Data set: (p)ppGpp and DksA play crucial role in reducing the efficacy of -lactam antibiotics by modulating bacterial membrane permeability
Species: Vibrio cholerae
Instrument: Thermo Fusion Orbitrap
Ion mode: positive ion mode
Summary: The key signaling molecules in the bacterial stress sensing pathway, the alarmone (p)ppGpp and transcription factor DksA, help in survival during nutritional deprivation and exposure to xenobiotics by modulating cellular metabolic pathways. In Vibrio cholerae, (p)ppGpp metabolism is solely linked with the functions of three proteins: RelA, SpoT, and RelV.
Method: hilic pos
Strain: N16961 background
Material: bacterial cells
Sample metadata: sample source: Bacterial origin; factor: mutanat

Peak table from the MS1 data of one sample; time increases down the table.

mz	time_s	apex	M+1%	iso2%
761.878	154	1.2e4	-	-
759.881	154	1.1e4	-	-
305.303	154	1.1e4	-	-
480.280	154	9.5e3	-	-
183.113	154	9.4e3	-	-
289.237	154	6.7e3	-	-
360.202	156	4.3e4	-	-
137.061	156	3.5e4	-	-
437.998	156	3.2e4	-	-
125.036	156	3.2e4	-	-
330.337	156	2.6e4	-	-
119.060	156	2.6e4	-	-
272.100	156	2.6e4	-	-
348.092	156	2.1e4	-	-
137.031	156	2.1e4	-	-
441.307	156	1.8e4	-	-
472.577	156	1.8e4	-	-
446.239	156	1.8e4	-	-
114.066	156	1.6e4	-	-
663.454	156	1.6e4	-	-
216.159	156	1.4e4	-	-
346.234	156	1.3e4	-	-
384.820	156	1.2e4	-	-
266.088	156	1.2e4	-	-
356.352	156	1.0e4	-	-
178.035	156	1.0e4	-	-
468.272	156	9.8e3	-	-
477.951	156	8.9e3	-	-
200.023	156	7.4e3	-	-
445.120	156	7.2e3	-	-
384.163	156	6.8e3	-	-
118.123	156	6.5e3	-	-
81.045	156	6.4e3	-	-
207.159	156	6.4e3	-	-
617.195	156	5.5e3	-	-
170.092	158	7.8e4	-	-
137.066	158	3.9e4	-	-
358.963	158	3.6e4	-	-
342.239	158	3.2e4	-	-
340.991	158	2.9e4	-	-
259.129	158	2.7e4	-	-
137.025	158	2.7e4	-	-
430.898	158	2.6e4	-	-
458.905	158	2.4e4	-	-
432.895	158	2.2e4	-	-
398.797	158	2.1e4	-	-
137.140	158	2.0e4	-	-
470.579	158	1.9e4	-	-
137.029	158	1.9e4	-	-
297.085	158	1.8e4	-	-
382.823	158	1.7e4	-	-
324.864	158	1.7e4	-	-
258.170	158	1.6e4	-	-
276.069	158	1.4e4	-	-
439.996	158	1.1e4	-	-
758.222	158	1.1e4	-	-
402.021	158	1.1e4	-	-
394.921	158	1.0e4	-	-
525.281	158	7.2e3	-	-
358.228	158	6.8e3	-	-
136.038	158	5.8e3	-	-
356.965	159	8.3e4	-	-
175.999	159	5.6e4	-	-
196.984	159	4.6e4	-	-
340.163	159	2.7e4	-	-
96.922	159	2.1e4	-	-
354.285	159	1.2e4	-	-
500.104	159	1.1e4	-	-
676.965	159	1.1e4	-	-
280.097	159	9.2e3	-	-
98.919	159	7.5e3	-	-
721.507	159	6.1e3	-	-
280.163	159	6.0e3	-	-
181.083	159	5.9e3	-	-
306.869	161	8.2e4	-	-
551.250	161	5.8e4	-	-
214.956	161	2.3e4	-	-
271.075	161	1.6e4	-	-
387.260	161	1.1e4	-	-
75.100	161	7.2e3	-	-
293.175	161	5.7e3	-	-
427.378	161	5.3e3	-	-
246.206	163	5.0e4	-	-
460.269	163	2.2e4	-	-
427.088	163	1.3e4	-	-
244.264	163	8.9e3	-	-
322.259	163	7.6e3	-	-
306.243	163	6.6e3	-	-
166.951	165	1.9e4	-	-
188.092	165	1.9e4	-	-
137.107	165	1.2e4	-	-
475.954	165	9.7e3	-	-
422.024	165	7.9e3	-	-
255.243	165	7.1e3	-	-
331.125	167	6.8e4	-	-
796.784	167	3.5e4	-	-
227.103	167	2.6e4	-	-
269.101	167	1.8e4	-	-
823.705	167	1.0e4	-	-
805.734	167	8.5e3	-	-
784.805	167	7.1e3	-	-
482.559	167	6.5e3	-	-
114.894	168	4.5e4	-	-
311.146	168	3.8e4	18	-
327.094	168	3.2e4	-	-
798.782	168	3.1e4	-	-
817.714	168	3.0e4	-	-
680.480	168	2.6e4	-	-
819.711	168	2.4e4	-	-
318.719	168	2.1e4	-	-
815.717	168	2.1e4	-	-
840.640	168	2.1e4	-	-
370.174	168	1.9e4	-	-
836.646	168	1.9e4	-	-
821.708	168	1.8e4	-	-
396.647	168	1.7e4	-	-
822.669	168	1.7e4	-	-
176.038	168	1.6e4	-	-
126.066	168	1.4e4	-	-
880.502	168	1.3e4	-	-
799.743	168	1.3e4	-	-
778.814	168	1.3e4	-	-
782.807	168	1.2e4	-	-
866.525	168	1.2e4	-	-
813.720	168	1.1e4	-	-
792.790	168	1.0e4	-	-
882.499	168	1.0e4	-	-
364.982	168	9.9e3	-	-
878.505	168	9.4e3	-	-
887.455	168	8.8e3	-	-
366.286	168	8.7e3	-	-
865.564	168	8.6e3	-	-
776.816	168	6.6e3	-	-
664.457	168	6.6e3	-	-
107.070	168	6.5e3	-	-
253.093	170	3.2e4	-	-
275.075	170	2.9e4	-	-
186.828	170	2.7e4	-	-
367.238	170	2.5e4	-	-
164.057	170	2.2e4	-	-
373.245	170	2.0e4	-	-
800.779	170	2.0e4	-	-
801.740	170	1.8e4	-	-
188.825	170	1.8e4	-	-
824.666	170	1.7e4	-	-
859.572	170	1.7e4	-	-
843.599	170	1.7e4	-	-
223.108	170	1.6e4	-	-
116.891	170	1.6e4	-	-
857.575	170	1.5e4	-	-
861.570	170	1.4e4	-	-
803.737	170	1.4e4	-	-
802.776	170	1.2e4	-	-
780.810	170	1.2e4	-	-
427.292	170	1.1e4	-	-
863.567	170	1.0e4	-	-
862.531	170	9.9e3	-	-
248.781	170	9.8e3	-	-
564.338	170	9.7e3	-	-
277.265	170	9.7e3	-	-
834.649	170	8.9e3	-	-
903.429	170	8.9e3	-	-
883.460	170	8.8e3	-	-
408.130	170	8.5e3	-	-
544.512	170	8.1e3	-	-
901.431	170	8.0e3	-	-
417.271	170	7.7e3	-	-
908.385	170	7.5e3	-	-
797.746	170	7.2e3	-	-
889.452	170	6.8e3	-	-
848.554	170	6.5e3	-	-
287.222	170	6.4e3	-	-
97.076	170	5.8e3	-	-
134.063	170	5.8e3	-	-
829.622	170	5.7e3	-	-
922.361	170	5.5e3	-	-
839.604	170	5.3e3	-	-
166.072	172	7.6e4	-	-
143.118	172	6.2e4	-	-
262.758	172	5.5e4	-	-
338.688	172	3.2e4	-	-
246.784	172	2.6e4	-	-
838.643	172	2.5e4	-	-
794.787	172	2.3e4	-	-
264.755	172	2.3e4	-	-
410.623	172	2.0e4	-	-
412.621	172	1.7e4	-	-
403.255	172	1.5e4	-	-
842.638	172	1.5e4	-	-
415.102	172	1.5e4	-	-
845.596	172	1.5e4	-	-
820.672	172	1.3e4	-	-
392.652	172	1.2e4	-	-
864.528	172	1.2e4	-	-
885.458	172	1.1e4	-	-
115.123	172	1.1e4	-	-
298.097	172	1.1e4	-	-
826.663	172	9.8e3	-	-
378.675	172	9.5e3	-	-
414.618	172	9.2e3	-	-
